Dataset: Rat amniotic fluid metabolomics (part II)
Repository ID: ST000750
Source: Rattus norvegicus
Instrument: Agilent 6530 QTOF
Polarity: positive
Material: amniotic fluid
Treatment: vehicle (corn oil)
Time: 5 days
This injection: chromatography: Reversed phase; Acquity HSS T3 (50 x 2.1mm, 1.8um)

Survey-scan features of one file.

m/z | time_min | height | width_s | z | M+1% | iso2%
218.139 | 1.60 | 1.7e4 | 4 | 1 | 12 | -
131.075 | 1.66 | 9.7e4 | 5 | - | - | -
118.086 | 1.72 | 1.5e4 | 46 | - | - | -
268.104 | 1.75 | 6.5e4 | 7 | - | - | -
154.051 | 1.77 | 3.5e4 | 8 | - | - | -
153.065 | 1.78 | 9.9e4 | 10 | - | - | -
175.047 | 1.78 | 8.2e4 | 12 | 1 | 9 | 1
137.046 | 1.80 | 2.5e4 | 6 | - | - | -
168.063 | 1.81 | 2.6e4 | 5 | - | - | -
162.058 | 1.84 | 6.3e5 | 6 | 1 | 7 | 5
294.155 | 1.87 | 3.4e4 | 12 | - | - | -
141.959 | 1.95 | 1.7e4 | 44 | - | - | -
279.102 | 1.98 | 2.9e4 | 7 | 1 | 15 | 8
147.054 | 2.09 | 1.4e5 | 9 | - | - | -
247.129 | 2.10 | 5.3e4 | 7 | 1 | 13 | -
125.071 | 2.10 | 2.9e4 | 8 | 1 | 17 | -
209.093 | 2.16 | 5.7e5 | 8 | 1 | 11 | 2
192.066 | 2.16 | 1.5e5 | 8 | 1 | 12 | 1
231.074 | 2.16 | 1.9e4 | 5 | 1 | 12 | -
173.078 | 2.24 | 1.7e4 | 7 | 1 | 12 | -
367.151 | 2.24 | 4.2e4 | 7 | 1 | 19 | -
84.960 | 2.31 | 2.1e4 | 42 | - | - | -
279.101 | 2.34 | 3.2e4 | 3 | 1 | 12 | 8
125.986 | 2.34 | 6.0e4 | 43 | - | - | -
247.093 | 2.44 | 2.1e4 | 4 | 1 | 13 | -
369.079 | 2.44 | 1.4e4 | 8 | 1 | 25 | -
149.025 | 2.45 | 9.0e4 | 9 | 1 | 11 | 2
131.015 | 2.45 | 6.5e4 | 8 | 1 | 11 | -
556.148 | 2.45 | 2.3e4 | 7 | 1 | 32 | 9
166.052 | 2.46 | 9.4e6 | 9 | 1 | 12 | 1
120.048 | 2.46 | 2.2e6 | 9 | 1 | 9 | -
188.033 | 2.46 | 1.6e5 | 8 | 1 | 11 | -
534.165 | 2.46 | 8.2e4 | 7 | 1 | 31 | 6
103.022 | 2.46 | 2.3e4 | 8 | 1 | 9 | -
210.014 | 2.46 | 1.7e4 | 8 | 1 | 15 | -
578.131 | 2.46 | 1.4e4 | 7 | 1 | 32 | 10
141.925 | 2.56 | 1.4e4 | 4 | - | - | -
84.955 | 2.65 | 2.4e4 | 3 | - | - | -
86.097 | 2.72 | 1.4e4 | 50 | 1 | 8 | -
265.079 | 2.74 | 3.8e4 | 6 | 1 | 13 | -
127.048 | 2.75 | 2.2e4 | 9 | - | - | -
232.154 | 2.77 | 1.1e5 | 6 | 1 | 14 | 2
311.124 | 2.80 | 2.9e4 | 4 | 1 | 15 | 3
328.139 | 2.85 | 1.4e4 | 8 | 1 | 20 | -
202.143 | 2.97 | 2.0e4 | 7 | 1 | 14 | -
200.072 | 3.11 | 1.5e4 | 6 | 1 | 10 | -
146.118 | 3.15 | 1.4e4 | 6 | - | - | -
150.050 | 3.26 | 6.4e4 | 24 | 2 | 13 | -
384.116 | 3.26 | 1.7e4 | 6 | 1 | 20 | -
220.119 | 3.27 | 1.7e6 | 9 | 1 | 10 | 1
242.101 | 3.27 | 9.3e5 | 14 | 1 | 10 | 2
461.213 | 3.27 | 4.5e5 | 9 | 1 | 19 | 6
239.093 | 3.27 | 1.2e5 | 9 | 2 | 22 | -
258.067 | 3.27 | 3.8e4 | 17 | 1 | 12 | 4
483.194 | 3.27 | 1.7e4 | 13 | 1 | 22 | 10
477.178 | 3.28 | 2.1e5 | 5 | 1 | 19 | 4
202.108 | 3.28 | 1.6e4 | 6 | 1 | 13 | -
129.537 | 3.29 | 1.1e5 | 18 | 1 | 2 | 3
157.083 | 3.41 | 3.8e4 | 5 | 1 | 9 | -
146.117 | 3.44 | 4.6e4 | 5 | 1 | 11 | -
100.112 | 3.44 | 1.5e4 | 6 | 1 | 11 | -
226.105 | 3.50 | 1.7e4 | 4 | - | - | -
159.092 | 3.55 | 2.4e4 | 7 | - | - | -
205.098 | 3.56 | 3.6e6 | 7 | 1 | 15 | 25
409.188 | 3.56 | 1.3e5 | 5 | 1 | 26 | 47
227.080 | 3.56 | 9.4e4 | 8 | 1 | 13 | 23
188.071 | 3.57 | 1.6e6 | 7 | - | - | -
189.071 | 3.57 | 5.5e5 | 7 | 1 | 10 | 1
207.218 | 3.57 | 5.6e4 | 3 | - | - | -
146.061 | 3.57 | 2.0e4 | 7 | - | - | -
132.094 | 3.57 | 1.6e4 | 5 | - | - | -
204.123 | 3.58 | 3.7e4 | 7 | - | - | -
384.116 | 3.65 | 1.6e4 | 4 | 1 | 23 | -
132.102 | 3.68 | 1.7e4 | 93 | - | - | -
139.073 | 3.71 | 6.1e4 | 5 | 1 | 9 | 1
157.084 | 3.77 | 7.2e4 | 6 | 1 | 7 | -
220.120 | 3.86 | 2.7e5 | 4 | 1 | 12 | 1
207.110 | 3.89 | 2.0e4 | 6 | 1 | 12 | -
195.113 | 4.14 | 1.4e4 | 6 | 1 | 14 | -
217.097 | 4.28 | 1.9e4 | 6 | 1 | 16 | -
210.044 | 4.30 | 1.5e4 | 8 | 1 | 11 | -
157.083 | 4.33 | 4.0e4 | 4 | - | - | -
147.058 | 4.37 | 1.5e4 | 5 | 1 | 13 | -
136.073 | 4.45 | 1.4e5 | 5 | 1 | 7 | -
114.092 | 4.45 | 7.3e4 | 5 | 1 | 10 | -
298.098 | 4.46 | 9.6e4 | 4 | 1 | 15 | 6
246.170 | 4.55 | 3.1e4 | 6 | - | - | -
261.145 | 4.57 | 1.6e5 | 11 | 1 | 13 | 2
210.044 | 4.70 | 2.5e4 | 8 | 1 | 9 | -
183.099 | 4.84 | 1.6e4 | 10 | - | - | -
228.063 | 4.91 | 1.5e4 | 5 | - | - | -
295.130 | 5.03 | 9.1e4 | 11 | 1 | 17 | 3
125.986 | 5.06 | 1.2e5 | 95 | - | - | -
84.960 | 5.12 | 4.1e4 | 111 | 1 | 2 | -
263.128 | 5.22 | 2.7e4 | 5 | 1 | 17 | 6
201.066 | 5.26 | 1.6e4 | 5 | 1 | 11 | -
121.051 | 5.29 | 8.5e5 | 8 | 1 | 7 | -
139.062 | 5.30 | 8.2e5 | 8 | 1 | 7 | 1
413.144 | 5.65 | 3.1e4 | 5 | 1 | 22 | 4
251.104 | 6.46 | 4.2e4 | 6 | 1 | 14 | -
197.116 | 6.62 | 1.2e5 | 5 | 1 | 10 | 2
146.061 | 7.73 | 2.2e4 | 5 | 1 | 12 | -
168.042 | 7.73 | 1.4e4 | 5 | - | - | -
497.925 | 8.35 | 3.5e4 | 4 | 3 | 81 | -
234.079 | 8.49 | 3.5e4 | 8 | - | - | -
431.103 | 8.49 | 2.1e4 | 9 | - | - | -
539.194 | 8.51 | 6.7e4 | 5 | 2 | 66 | -
343.155 | 8.51 | 4.0e4 | 5 | 1 | 23 | 5
364.176 | 8.51 | 2.8e4 | 6 | 1 | 24 | -
329.140 | 8.52 | 4.8e5 | 5 | 1 | 19 | 3
283.134 | 8.52 | 2.2e5 | 5 | 1 | 20 | -
311.129 | 8.52 | 2.0e5 | 5 | 1 | 20 | 4
715.274 | 8.52 | 1.7e5 | 4 | 1 | 41 | 11
285.150 | 8.52 | 1.2e5 | 5 | 1 | 19 | 3
369.132 | 8.52 | 1.1e5 | 5 | 1 | 22 | 4
712.265 | 8.52 | 9.6e4 | 4 | 2 | 88 | -
267.139 | 8.52 | 7.7e4 | 5 | 1 | 20 | 3
366.124 | 8.52 | 6.6e4 | 6 | 2 | 45 | -
239.144 | 8.52 | 2.9e4 | 5 | 1 | 22 | -
386.636 | 8.52 | 2.9e4 | 6 | 2 | 49 | -
265.124 | 8.52 | 1.6e4 | 5 | 1 | 20 | -
182.566 | 8.52 | 7.5e4 | 8 | 2 | 23 | -
212.085 | 8.52 | 1.5e4 | 8 | 2 | 27 | -
203.079 | 8.54 | 2.0e4 | 8 | - | - | -
303.159 | 8.92 | 3.0e4 | 5 | 1 | 22 | -
331.155 | 8.92 | 4.3e4 | 5 | 1 | 21 | 4
235.086 | 8.92 | 1.9e4 | 5 | 2 | 26 | -
185.115 | 10.06 | 4.1e4 | 5 | 1 | 9 | 2
229.142 | 10.23 | 5.9e4 | 5 | 1 | 11 | 2
229.141 | 10.38 | 5.4e4 | 5 | 1 | 12 | 2
217.048 | 11.16 | 2.8e4 | 5 | 1 | 10 | -
241.141 | 14.18 | 1.9e4 | 7 | 1 | 12 | -
236.163 | 14.50 | 2.4e4 | 6 | - | - | -
214.181 | 14.50 | 1.4e4 | 6 | 1 | 20 | -
268.189 | 14.51 | 3.1e4 | 7 | 1 | 17 | -
399.179 | 14.55 | 1.5e5 | 5 | 1 | 23 | 4
461.149 | 14.55 | 1.7e4 | 5 | 1 | 24 | 6
208.076 | 14.55 | 1.5e4 | 5 | 2 | 24 | -
213.147 | 14.65 | 3.2e4 | 7 | 1 | 12 | 2
238.178 | 14.70 | 3.1e4 | 5 | 1 | 16 | 2
172.977 | 14.72 | 2.0e4 | 742 | - | - | -
245.080 | 15.01 | 1.6e4 | 5 | 1 | 15 | -
158.154 | 15.28 | 1.7e4 | 5 | 1 | 12 | -
180.136 | 15.28 | 1.5e4 | 5 | 1 | 15 | -
279.160 | 15.35 | 1.7e4 | 5 | 1 | 19 | 7
301.142 | 15.35 | 1.8e4 | 5 | 1 | 15 | -
141.959 | 15.68 | 3.3e4 | 751 | - | - | -
121.051 | 15.75 | 1.1e5 | 2 | 1 | 6 | -
922.010 | 15.75 | 1.7e4 | 856 | 1 | 22 | 4
143.032 | 15.76 | 1.4e4 | 4 | - | - | -
266.173 | 15.85 | 3.8e4 | 5 | 1 | 18 | 3
244.191 | 15.85 | 2.4e4 | 5 | 1 | 18 | -
226.180 | 15.85 | 1.7e4 | 5 | 1 | 18 | -
245.099 | 15.99 | 1.8e4 | 8 | 1 | 19 | -
282.205 | 16.16 | 2.0e5 | 7 | 1 | 16 | 2
228.196 | 16.16 | 1.1e5 | 6 | 1 | 15 | 2
250.178 | 16.17 | 1.1e5 | 7 | 1 | 14 | 2
381.168 | 16.78 | 3.8e4 | 4 | 1 | 23 | -
274.275 | 17.03 | 1.7e4 | 5 | 1 | 19 | 3
228.137 | 17.16 | 1.6e4 | 5 | 1 | 15 | -
333.168 | 17.32 | 3.1e4 | 5 | 1 | 19 | -
311.186 | 17.32 | 1.5e4 | 5 | 1 | 21 | 8
398.242 | 17.33 | 1.9e4 | 5 | 1 | 25 | 5
239.162 | 17.99 | 6.0e4 | 5 | 1 | 14 | 2
239.162 | 18.18 | 2.7e4 | 5 | 1 | 13 | -
337.105 | 18.20 | 8.5e4 | 4 | 1 | 18 | 3
616.177 | 18.31 | 1.7e4 | 5 | 1 | 43 | 10
296.220 | 18.71 | 2.5e4 | 6 | 1 | 19 | -
373.164 | 18.81 | 1.5e4 | 4 | 1 | 23 | -
249.183 | 18.87 | 3.7e4 | 5 | 1 | 18 | 3
249.183 | 19.12 | 3.9e4 | 5 | 1 | 16 | 5
331.189 | 19.38 | 1.8e4 | 4 | 1 | 21 | 6
512.336 | 19.44 | 1.5e4 | 5 | 1 | 32 | 7
445.332 | 19.55 | 5.3e4 | 5 | 1 | 29 | 6
503.335 | 19.55 | 4.8e4 | 5 | 1 | 33 | 7
565.305 | 19.55 | 2.0e4 | 5 | 1 | 32 | 6
331.189 | 19.63 | 4.9e4 | 5 | 1 | 21 | 5
291.196 | 19.63 | 1.6e4 | 5 | 1 | 23 | -
235.169 | 19.72 | 2.6e4 | 5 | 1 | 18 | -
158.998 | 19.81 | 1.4e4 | 542 | 1 | 12 | -
481.354 | 19.89 | 3.8e5 | 5 | 1 | 31 | 6
503.335 | 19.89 | 2.3e5 | 5 | 1 | 31 | 5
983.680 | 19.89 | 1.2e5 | 4 | 1 | 62 | 21
565.305 | 19.90 | 9.8e4 | 5 | 1 | 31 | 8
606.331 | 19.90 | 4.9e4 | 5 | 1 | 35 | 10
399.179 | 20.07 | 6.7e4 | 5 | 1 | 22 | 5
377.197 | 20.07 | 1.6e4 | 5 | 1 | 23 | -
249.185 | 20.09 | 1.4e4 | 6 | 1 | 19 | -
121.051 | 20.39 | 9.6e4 | 2 | 1 | 7 | -
365.137 | 20.51 | 2.1e4 | 8 | 1 | 21 | 5
301.142 | 20.68 | 2.1e5 | 4 | 1 | 17 | 2
279.161 | 20.68 | 2.5e4 | 4 | 1 | 19 | -
289.155 | 20.74 | 1.8e4 | 5 | 1 | 14 | -
335.127 | 20.76 | 8.7e4 | 4 | 1 | 21 | 4
126.985 | 20.82 | 2.1e4 | 647 | - | - | -
205.086 | 20.84 | 1.6e4 | 5 | 1 | 15 | -
301.142 | 20.85 | 2.8e5 | 5 | 1 | 17 | 2
279.160 | 20.85 | 2.7e4 | 4 | 1 | 20 | -
293.209 | 21.13 | 1.5e4 | 6 | 1 | 20 | -
167.013 | 21.17 | 3.3e4 | 613 | - | - | -
281.211 | 21.22 | 1.9e4 | 5 | 1 | 20 | -
468.309 | 21.32 | 2.0e4 | 4 | 1 | 25 | 8
253.632 | 21.32 | 1.7e4 | 4 | 2 | 25 | -
295.224 | 21.37 | 1.4e4 | 6 | 1 | 24 | -
269.209 | 21.37 | 7.0e4 | 4 | 1 | 15 | -
525.284 | 21.42 | 1.5e4 | 4 | 1 | 37 | 8
421.233 | 21.43 | 2.0e4 | 4 | 1 | 23 | 7
313.235 | 21.49 | 1.7e4 | 4 | 1 | 19 | -
583.256 | 21.50 | 2.7e4 | 5 | 1 | 37 | 8
645.291 | 21.50 | 1.6e4 | 5 | 1 | 46 | 12
315.193 | 21.53 | 1.7e4 | 3 | 1 | 21 | -
468.310 | 21.57 | 1.7e5 | 4 | 1 | 24 | 4
253.632 | 21.58 | 1.3e5 | 4 | 2 | 26 | -
490.292 | 21.58 | 1.1e5 | 4 | 1 | 25 | -
494.324 | 21.66 | 4.3e4 | 4 | 1 | 26 | -
266.640 | 21.66 | 3.7e4 | 4 | 2 | 27 | -
516.306 | 21.66 | 2.0e4 | 3 | 1 | 29 | -
125.987 | 21.67 | 4.8e5 | 611 | - | - | -
84.960 | 21.68 | 1.6e5 | 566 | - | - | -
256.086 | 21.71 | 2.5e4 | 3 | - | - | -
309.204 | 21.72 | 1.6e6 | 4 | 1 | 18 | 2
199.170 | 21.72 | 1.0e5 | 3 | 1 | 12 | 1
111.117 | 21.72 | 8.6e4 | 3 | 1 | 9 | -
371.175 | 21.72 | 5.2e4 | 3 | 1 | 21 | -
595.419 | 21.72 | 4.2e4 | 3 | 1 | 33 | 8
183.602 | 21.72 | 2.8e4 | 3 | 2 | 23 | -
215.059 | 21.72 | 2.3e4 | 4 | - | - | -
287.222 | 21.72 | 2.0e4 | 3 | 1 | 19 | -
69.070 | 21.72 | 1.9e4 | 3 | 1 | 8 | -
306.198 | 21.72 | 1.4e4 | 3 | 2 | 37 | -
126.989 | 21.73 | 1.8e4 | 22 | - | - | -
304.248 | 21.73 | 1.6e4 | 4 | - | - | -
542.324 | 21.77 | 5.0e4 | 4 | 1 | 32 | 7
290.640 | 21.77 | 4.4e4 | 4 | 2 | 35 | -
564.306 | 21.77 | 3.5e4 | 3 | 1 | 33 | 8
280.159 | 21.77 | 3.4e4 | 3 | 1 | 19 | -
400.378 | 21.78 | 2.0e4 | 4 | 1 | 29 | -
518.323 | 21.78 | 7.1e4 | 6 | 1 | 27 | 6
278.639 | 21.78 | 6.1e4 | 3 | 2 | 30 | -
540.306 | 21.78 | 5.1e4 | 3 | 1 | 28 | -
494.325 | 21.83 | 3.4e5 | 8 | 1 | 27 | 5
516.308 | 21.83 | 3.0e5 | 4 | 1 | 27 | -
266.640 | 21.83 | 2.3e5 | 8 | 2 | 27 | -
513.298 | 21.83 | 3.1e4 | 3 | 2 | 55 | -
452.277 | 21.86 | 1.5e4 | 3 | - | - | -
609.340 | 21.89 | 6.4e4 | 3 | 1 | 34 | 8
275.627 | 21.91 | 1.6e4 | 8 | - | - | -
578.276 | 21.91 | 1.6e4 | 8 | 1 | 33 | -
520.341 | 21.95 | 2.1e5 | 3 | 1 | 27 | 6
542.322 | 21.95 | 1.8e5 | 3 | 1 | 27 | -
279.648 | 21.95 | 1.4e5 | 3 | 2 | 29 | -
341.266 | 21.95 | 1.4e4 | 4 | 1 | 21 | -
551.313 | 21.96 | 2.2e4 | 4 | 2 | 64 | -
104.107 | 21.97 | 1.7e4 | 12 | 1 | 10 | -
544.341 | 21.98 | 5.3e5 | 3 | 1 | 30 | 6
566.323 | 21.98 | 3.8e5 | 4 | 1 | 31 | -
291.648 | 21.98 | 2.8e5 | 3 | 2 | 31 | -
563.312 | 21.98 | 4.2e4 | 3 | 2 | 64 | -
482.325 | 21.98 | 3.5e4 | 3 | 1 | 26 | 8
300.634 | 21.98 | 2.4e4 | 3 | 2 | 37 | -
260.640 | 21.98 | 2.3e4 | 3 | 2 | 29 | -
628.292 | 21.98 | 1.8e4 | 3 | 1 | 40 | 12
568.337 | 21.98 | 8.7e4 | 3 | 1 | 30 | 6
590.322 | 21.98 | 5.9e4 | 4 | 1 | 34 | -
303.647 | 21.98 | 4.1e4 | 4 | 2 | 31 | -
504.306 | 21.98 | 3.1e4 | 4 | 1 | 28 | 7
385.293 | 21.99 | 1.4e5 | 5 | 1 | 22 | 3
524.276 | 21.99 | 1.9e4 | 3 | - | - | -
502.294 | 22.00 | 8.9e4 | 3 | 1 | 28 | -
270.624 | 22.00 | 4.6e4 | 3 | 2 | 28 | -
548.276 | 22.00 | 2.1e4 | 3 | 1 | 32 | -
526.294 | 22.01 | 1.0e5 | 3 | 1 | 29 | 7
282.624 | 22.01 | 6.1e4 | 3 | 2 | 34 | -
429.320 | 22.03 | 4.9e5 | 5 | 1 | 22 | 4
223.146 | 22.03 | 2.5e4 | 5 | 2 | 25 | -
407.337 | 22.03 | 2.2e4 | 5 | 1 | 27 | -
491.291 | 22.03 | 2.2e4 | 5 | 1 | 28 | 9
424.364 | 22.03 | 1.5e4 | 5 | 1 | 28 | -
305.246 | 22.03 | 1.8e4 | 6 | 1 | 22 | -
140.994 | 22.03 | 1.4e4 | 55 | - | - | -
321.241 | 22.04 | 6.8e4 | 3 | 1 | 21 | -
143.960 | 22.04 | 4.4e4 | 51 | - | - | -
184.986 | 22.04 | 4.1e4 | 56 | - | - | -
245.160 | 22.04 | 3.8e4 | 4 | 2 | 28 | -
145.955 | 22.04 | 1.7e4 | 51 | - | - | -
99.970 | 22.04 | 1.6e4 | 51 | - | - | -
473.347 | 22.05 | 4.0e5 | 5 | 1 | 25 | 5
535.317 | 22.05 | 2.9e4 | 4 | 1 | 29 | -
468.391 | 22.05 | 2.6e4 | 5 | 1 | 27 | -
451.364 | 22.05 | 2.4e4 | 5 | 1 | 27 | -
267.173 | 22.05 | 1.9e4 | 3 | 2 | 35 | -
512.417 | 22.06 | 1.8e4 | 4 | 1 | 33 | -
542.322 | 22.07 | 2.7e5 | 3 | 1 | 31 | -
279.647 | 22.07 | 2.2e5 | 3 | 2 | 28 | -
517.372 | 22.07 | 1.9e5 | 5 | 1 | 28 | 5
539.315 | 22.07 | 4.9e4 | 3 | 2 | 58 | -
104.107 | 22.07 | 3.3e4 | 3 | 1 | 5 | -
288.634 | 22.07 | 1.9e4 | 3 | - | - | -
604.292 | 22.07 | 1.5e4 | 3 | 1 | 41 | 19
291.648 | 22.08 | 3.0e5 | 6 | 2 | 32 | -
551.313 | 22.08 | 1.6e5 | 3 | 2 | 61 | -
303.647 | 22.08 | 3.9e4 | 6 | 2 | 30 | -
810.978 | 22.08 | 3.0e4 | 3 | 2 | 93 | -
300.634 | 22.08 | 2.9e4 | 6 | 2 | 34 | -
560.299 | 22.08 | 1.9e4 | 3 | 2 | 57 | -
628.293 | 22.08 | 1.8e4 | 6 | 1 | 34 | 12
562.302 | 22.08 | 1.4e4 | 3 | 2 | 55 | -
520.341 | 22.08 | 9.2e5 | 4 | 1 | 29 | 5
566.323 | 22.08 | 5.0e5 | 5 | 1 | 29 | -
563.313 | 22.08 | 1.7e5 | 4 | 2 | 64 | -
822.978 | 22.08 | 6.3e4 | 3 | 2 | 92 | -
834.978 | 22.08 | 5.4e4 | 3 | 2 | 96 | -
572.299 | 22.08 | 2.3e4 | 4 | 2 | 57 | -
846.976 | 22.08 | 1.8e4 | 3 | 2 | 101 | -
544.341 | 22.09 | 2.2e6 | 4 | 1 | 33 | 6
568.340 | 22.09 | 3.3e5 | 4 | 1 | 30 | 6
590.322 | 22.09 | 5.8e4 | 6 | 1 | 35 | -
575.312 | 22.09 | 4.1e4 | 4 | 2 | 66 | -
561.398 | 22.10 | 7.5e4 | 5 | 1 | 32 | -
813.958 | 22.10 | 2.3e4 | 3 | 2 | 89 | -
825.959 | 22.10 | 2.0e4 | 2 | - | - | -
554.290 | 22.11 | 5.8e4 | 4 | 2 | 61 | -
542.791 | 22.11 | 3.8e4 | 4 | - | - | -
478.294 | 22.11 | 3.5e4 | 4 | 1 | 30 | -
526.295 | 22.12 | 3.1e5 | 3 | 1 | 31 | 6
502.295 | 22.12 | 2.7e5 | 3 | 1 | 27 | 5
548.279 | 22.12 | 6.6e4 | 4 | 1 | 34 | -
524.277 | 22.12 | 5.3e4 | 3 | 1 | 29 | -
605.423 | 22.12 | 2.7e4 | 4 | 1 | 34 | 8
533.268 | 22.12 | 1.8e4 | 2 | 2 | 59 | -
282.624 | 22.13 | 6.4e4 | 4 | 2 | 30 | -
270.624 | 22.13 | 4.7e4 | 4 | 2 | 29 | -
530.292 | 22.13 | 3.1e4 | 3 | 2 | 55 | -
496.342 | 22.13 | 4.4e5 | 3 | 1 | 24 | 5
518.323 | 22.14 | 2.4e5 | 2 | 1 | 26 | -
267.648 | 22.14 | 1.3e5 | 3 | 2 | 26 | -
508.338 | 22.15 | 1.6e4 | 4 | - | - | -
323.255 | 22.16 | 3.0e4 | 6 | 1 | 21 | -
126.988 | 22.18 | 1.7e4 | 7 | - | - | -
321.240 | 22.18 | 1.6e4 | 7 | 1 | 23 | -
167.013 | 22.20 | 2.9e4 | 7 | 1 | 8 | -
141.959 | 22.20 | 2.2e4 | 8 | - | - | -
125.986 | 22.21 | 4.4e5 | 7 | - | - | -
84.960 | 22.21 | 1.5e5 | 7 | 1 | 1 | -
305.245 | 22.21 | 2.4e4 | 6 | 1 | 21 | -
592.338 | 22.23 | 1.9e4 | 2 | - | - | -
309.624 | 22.23 | 1.5e4 | 3 | - | - | -
304.655 | 22.23 | 1.5e4 | 3 | 2 | 43 | -
580.293 | 22.24 | 4.0e4 | 5 | 1 | 32 | -
104.107 | 22.24 | 3.4e4 | 6 | - | - | -
570.354 | 22.24 | 2.6e4 | 3 | 1 | 34 | -
534.294 | 22.24 | 1.4e4 | 5 | 1 | 55 | -
518.323 | 22.25 | 7.9e5 | 5 | 1 | 27 | 5
267.648 | 22.25 | 5.9e5 | 5 | 2 | 26 | -
515.314 | 22.25 | 4.2e5 | 3 | 2 | 54 | -
524.302 | 22.25 | 5.1e4 | 3 | 2 | 56 | -
526.302 | 22.25 | 3.2e4 | 4 | 2 | 55 | -
297.148 | 22.25 | 3.1e4 | 5 | 2 | 34 | -
765.985 | 22.25 | 2.0e4 | 3 | 2 | 85 | -
275.634 | 22.25 | 1.5e4 | 5 | - | - | -
521.636 | 22.25 | 1.4e4 | 4 | 3 | 75 | -
298.146 | 22.25 | 1.4e4 | 5 | 2 | 33 | -
496.341 | 22.26 | 2.3e6 | 3 | 1 | 29 | 5
991.673 | 22.26 | 3.3e5 | 2 | 1 | 55 | 17
762.978 | 22.26 | 1.5e5 | 3 | 2 | 81 | -
276.634 | 22.26 | 3.9e4 | 5 | 2 | 30 | -
599.439 | 22.26 | 2.5e4 | 3 | 1 | 35 | 8
771.964 | 22.26 | 1.9e4 | 3 | 2 | 80 | -
277.632 | 22.26 | 1.7e4 | 5 | 2 | 32 | -
454.293 | 22.27 | 5.4e4 | 4 | 1 | 23 | 4
494.289 | 22.27 | 2.7e4 | 3 | 2 | 53 | -
775.985 | 22.27 | 1.7e4 | 3 | 2 | 92 | -
522.356 | 22.28 | 1.2e5 | 3 | 1 | 31 | -
246.624 | 22.28 | 2.1e4 | 4 | 2 | 24 | -
528.821 | 22.28 | 1.7e4 | 3 | - | - | -
476.276 | 22.28 | 1.5e4 | 3 | 1 | 25 | -
280.656 | 22.28 | 4.2e4 | 4 | 2 | 29 | -
540.319 | 22.28 | 2.5e4 | 4 | 2 | 61 | -
546.355 | 22.29 | 9.0e4 | 4 | - | - | -
544.337 | 22.29 | 6.7e4 | 4 | 1 | 30 | -
341.266 | 22.31 | 1.6e4 | 3 | - | - | -
357.240 | 22.32 | 1.7e4 | 3 | - | - | -
321.241 | 22.32 | 1.5e4 | 5 | 1 | 21 | -
592.337 | 22.33 | 6.3e4 | 3 | 1 | 33 | -
570.354 | 22.33 | 5.7e4 | 4 | 1 | 35 | -
304.655 | 22.33 | 5.3e4 | 3 | 2 | 33 | -
376.318 | 22.33 | 2.5e4 | 4 | 1 | 31 | -
305.245 | 22.33 | 2.3e4 | 5 | 1 | 19 | -
385.292 | 22.33 | 2.0e4 | 3 | 1 | 23 | -
309.239 | 22.33 | 1.8e4 | 2 | - | - | -
528.312 | 22.34 | 4.9e4 | 3 | 1 | 32 | -
283.632 | 22.34 | 3.4e4 | 3 | 2 | 35 | -
374.303 | 22.35 | 2.9e4 | 3 | 1 | 26 | -
429.319 | 22.35 | 2.1e4 | 3 | - | - | -
568.340 | 22.36 | 1.1e5 | 3 | 1 | 32 | -
292.656 | 22.36 | 7.3e4 | 3 | 2 | 33 | -
473.346 | 22.36 | 1.7e4 | 3 | 1 | 25 | -
546.356 | 22.37 | 1.6e5 | 3 | 1 | 28 | -
553.329 | 22.38 | 4.5e4 | 3 | 2 | 58 | -
522.359 | 22.38 | 1.0e6 | 3 | 1 | 29 | 5
